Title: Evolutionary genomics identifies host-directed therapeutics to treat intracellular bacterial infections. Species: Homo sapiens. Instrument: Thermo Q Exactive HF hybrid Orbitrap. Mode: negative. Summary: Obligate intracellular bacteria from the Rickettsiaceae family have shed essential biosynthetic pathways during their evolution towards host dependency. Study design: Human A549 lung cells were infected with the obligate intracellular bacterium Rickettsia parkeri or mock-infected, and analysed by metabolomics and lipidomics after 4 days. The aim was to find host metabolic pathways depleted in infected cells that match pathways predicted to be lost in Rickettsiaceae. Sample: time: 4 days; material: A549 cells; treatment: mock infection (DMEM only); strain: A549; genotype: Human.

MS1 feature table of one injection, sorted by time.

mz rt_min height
308.0639 8.54 1.8e5
171.0826 8.55 1.1e6
240.0763 8.55 8.9e5
318.0191 8.55 3.4e5
345.1852 8.55 3.3e5
367.1670 8.55 3.0e5
359.0226 8.55 3.0e5
208.0655 8.55 2.6e5
292.0479 8.55 1.9e5
230.0475 8.55 1.8e5
270.0658 8.55 1.8e5
167.0575 8.55 1.2e5
386.0067 8.55 1.2e5
435.0812 8.55 1.1e5
445.1108 8.55 1.1e5
307.9905 8.55 1.1e5
555.2320 8.55 9.8e4
366.2148 8.56 1.7e5
340.1402 8.56 1.1e5
345.1714 8.57 2.0e5
318.1576 8.57 1.2e5
193.0353 8.58 7.3e5
323.1892 8.58 3.5e5
213.0492 8.58 2.9e5
181.0288 8.58 1.3e5
265.0207 8.58 1.1e5
181.0384 8.58 1.0e5
386.0585 8.58 9.8e4
265.0943 8.58 1.1e5
313.1128 8.58 1.0e5
230.1145 8.59 1.1e6
318.1442 8.59 6.4e5
248.0702 8.59 5.6e5
186.0698 8.59 4.6e5
401.1187 8.59 2.4e5
208.0519 8.59 2.3e5
322.1693 8.59 2.2e5
291.1312 8.59 2.0e5
171.0776 8.59 2.0e5
501.1824 8.59 1.8e5
391.0899 8.59 1.7e5
304.0785 8.59 1.5e5
295.1561 8.59 1.4e5
243.0386 8.59 1.4e5
331.9954 8.59 1.4e5
396.0871 8.59 1.4e5
244.1303 8.59 1.4e5
391.1636 8.59 1.4e5
533.2361 8.60 1.3e6
428.1410 8.60 9.7e5
132.0826 8.60 7.5e5
132.0603 8.60 6.6e5
127.0512 8.60 5.7e5
300.1875 8.60 5.6e5
115.0036 8.60 4.3e5
337.0269 8.60 4.3e5
528.2053 8.60 3.6e5
270.0522 8.60 2.9e5
506.2138 8.60 2.8e5
296.0235 8.60 2.3e5
106.1034 8.60 2.3e5
131.0541 8.60 2.0e5
148.0807 8.60 2.0e5
339.0867 8.60 1.8e5
146.0591 8.60 1.6e5
289.1041 8.60 1.5e5
188.0669 8.60 1.4e5
291.0212 8.60 1.4e5
496.2582 8.60 1.2e5
213.0888 8.60 1.1e5
218.0806 8.60 9.3e5
126.9050 8.60 7.7e5
130.0700 8.60 2.6e5
250.0181 8.60 1.6e5
121.0294 8.60 1.5e5
185.0066 8.60 1.3e5
406.1899 8.60 1.3e5
149.5763 8.60 1.2e5
150.6126 8.60 1.1e5
262.0856 8.60 9.9e4
201.0880 8.61 1.3e6
407.1961 8.61 1.2e6
402.1646 8.61 2.6e5
352.1887 8.61 1.5e5
292.0724 8.62 3.4e5
354.0724 8.62 2.5e5
294.0693 8.62 1.5e5
475.1835 8.62 1.1e5
242.0799 8.63 1.2e6
370.0882 8.63 2.2e5
426.0938 8.63 1.3e5
343.9949 8.64 3.5e5
599.1473 8.64 1.2e5
577.1655 8.65 4.4e5
153.0004 8.65 3.2e5
566.1135 8.65 1.2e5
80.0160 8.66 9.6e5
80.0175 8.66 7.8e5
663.1144 8.66 5.7e5
216.0511 8.66 4.1e5
87.0087 8.66 3.2e5
196.0615 8.66 2.7e5
106.0478 8.66 1.9e5
80.2668 8.66 1.3e5
187.9417 8.67 1.3e6
110.0246 8.67 1.2e6
232.9314 8.67 9.5e5
418.0396 8.67 8.1e5
414.9849 8.67 4.5e5
419.9871 8.67 3.0e5
111.0085 8.67 2.6e5
284.0411 8.67 2.5e5
233.9299 8.67 2.4e5
368.9797 8.67 2.3e5
170.9910 8.67 2.0e5
695.0516 8.67 1.7e5
71.2379 8.67 1.6e5
228.0989 8.67 1.6e5
75.5134 8.67 1.4e5
175.0415 8.67 1.3e5
172.0614 8.67 1.2e5
75.5147 8.67 1.1e5
192.9544 8.67 1.1e5
172.0226 8.67 1.1e5
506.0551 8.67 9.9e4
432.0548 8.67 9.9e4
243.0985 8.67 5.9e5
286.1884 8.67 5.2e5
217.0829 8.67 3.1e5
508.0711 8.67 2.4e5
122.5154 8.67 1.9e5
242.1146 8.67 1.9e5
122.5183 8.67 1.5e5
373.9815 8.67 1.3e5
229.9371 8.68 5.2e5
188.9417 8.68 1.3e5
410.0317 8.68 1.2e5
89.0244 8.69 1.2e6
512.0425 8.69 3.6e5
543.9796 8.69 1.3e5
189.0880 8.70 5.2e5
90.9998 8.70 1.1e5
249.9423 8.70 1.0e5
78.9590 8.70 6.4e5
90.9870 8.70 2.1e5
267.1463 8.70 2.0e5
138.8601 8.70 1.2e5
682.0415 8.70 1.0e5
160.8419 8.72 9.8e4
89.0244 8.72 9.7e5
303.0123 8.72 7.0e5
365.0489 8.72 5.9e5
236.9781 8.72 4.4e5
508.9868 8.72 3.9e5
360.9707 8.72 3.7e5
263.9132 8.72 3.0e5
282.9837 8.72 2.6e5
268.9156 8.72 2.5e5
113.0356 8.72 2.4e5
309.9186 8.72 1.8e5
114.0195 8.72 1.7e5
231.9862 8.72 1.7e5
323.0265 8.72 1.5e5
199.0336 8.72 1.5e5
335.0384 8.72 1.3e5
162.8390 8.72 1.1e5
221.9027 8.72 9.8e4
356.9994 8.73 3.5e5
266.9676 8.73 2.6e5
320.1727 8.73 2.1e5
308.9830 8.74 4.5e5
96.9877 8.74 1.4e5
94.9950 8.75 1.3e6
258.1823 8.75 2.4e5
341.0445 8.76 2.7e5
321.1185 8.76 1.8e5
248.9894 8.76 1.5e5
337.0735 8.76 1.1e5
353.0562 8.76 1.0e5
508.0239 8.76 9.8e4
350.0372 8.76 4.4e5
334.0547 8.76 3.2e5
553.1124 8.76 2.3e5
247.0414 8.76 1.9e5
168.0277 8.76 1.7e5
289.9926 8.76 1.7e5
613.1387 8.76 1.4e5
98.9738 8.76 1.3e5
213.0784 8.76 1.2e5
340.0818 8.76 1.1e5
321.0745 8.76 1.0e5
131.0539 8.77 9.4e5
318.0997 8.77 9.3e5
383.1143 8.77 8.1e5
338.0259 8.77 7.0e5
347.0183 8.77 6.2e5
293.0991 8.77 6.1e5
130.0478 8.77 5.8e5
147.0428 8.77 4.5e5
245.9706 8.77 3.9e5
